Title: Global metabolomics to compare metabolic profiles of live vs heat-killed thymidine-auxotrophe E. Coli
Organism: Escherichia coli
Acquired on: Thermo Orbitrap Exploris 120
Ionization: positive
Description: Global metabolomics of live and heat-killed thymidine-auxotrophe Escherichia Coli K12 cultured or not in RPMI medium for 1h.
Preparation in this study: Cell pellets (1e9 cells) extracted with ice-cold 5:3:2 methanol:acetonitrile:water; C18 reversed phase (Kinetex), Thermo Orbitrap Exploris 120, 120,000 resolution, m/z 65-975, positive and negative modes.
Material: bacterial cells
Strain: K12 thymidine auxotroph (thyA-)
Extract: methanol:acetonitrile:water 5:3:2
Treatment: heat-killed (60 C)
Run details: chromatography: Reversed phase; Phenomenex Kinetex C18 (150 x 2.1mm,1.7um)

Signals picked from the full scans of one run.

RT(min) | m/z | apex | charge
3.98 | 163.965 | 5.1e4 | -
3.99 | 120.037 | 1.3e5 | -
3.99 | 94.547 | 8.0e4 | -
3.99 | 120.526 | 7.5e4 | -
3.99 | 143.981 | 7.4e4 | -
3.99 | 127.967 | 6.0e4 | -
3.99 | 121.966 | 5.4e4 | -
3.99 | 299.913 | 3.9e5 | -
3.99 | 177.980 | 9.0e4 | -
3.99 | 217.003 | 8.7e4 | -
3.99 | 190.004 | 8.3e4 | -
3.99 | 275.889 | 8.0e4 | -
3.99 | 120.536 | 7.9e4 | -
3.99 | 92.522 | 6.9e4 | -
3.99 | 117.026 | 5.5e4 | -
3.99 | 213.185 | 5.1e4 | -
4.00 | 184.961 | 1.8e5 | -
4.00 | 78.999 | 9.2e4 | -
4.00 | 247.468 | 7.0e4 | -
4.00 | 125.536 | 7.0e4 | -
4.00 | 278.897 | 6.8e4 | -
4.00 | 252.460 | 6.6e4 | -
4.00 | 96.011 | 5.1e4 | -
4.00 | 304.892 | 6.9e5 | -
4.00 | 276.897 | 4.4e5 | -
4.00 | 155.003 | 2.3e5 | -
4.00 | 129.979 | 1.6e5 | -
4.00 | 162.998 | 1.4e5 | -
4.00 | 117.935 | 8.4e4 | -
4.00 | 177.975 | 8.2e4 | -
4.00 | 115.075 | 5.4e4 | -
4.00 | 93.004 | 5.1e4 | -
4.00 | 177.973 | 4.6e4 | -
4.00 | 187.982 | 4.5e4 | -
4.01 | 128.951 | 7.8e5 | -
4.01 | 115.964 | 7.7e5 | -
4.01 | 130.967 | 5.3e5 | -
4.01 | 154.994 | 1.1e5 | -
4.01 | 126.956 | 7.5e4 | -
4.01 | 78.500 | 6.4e4 | -
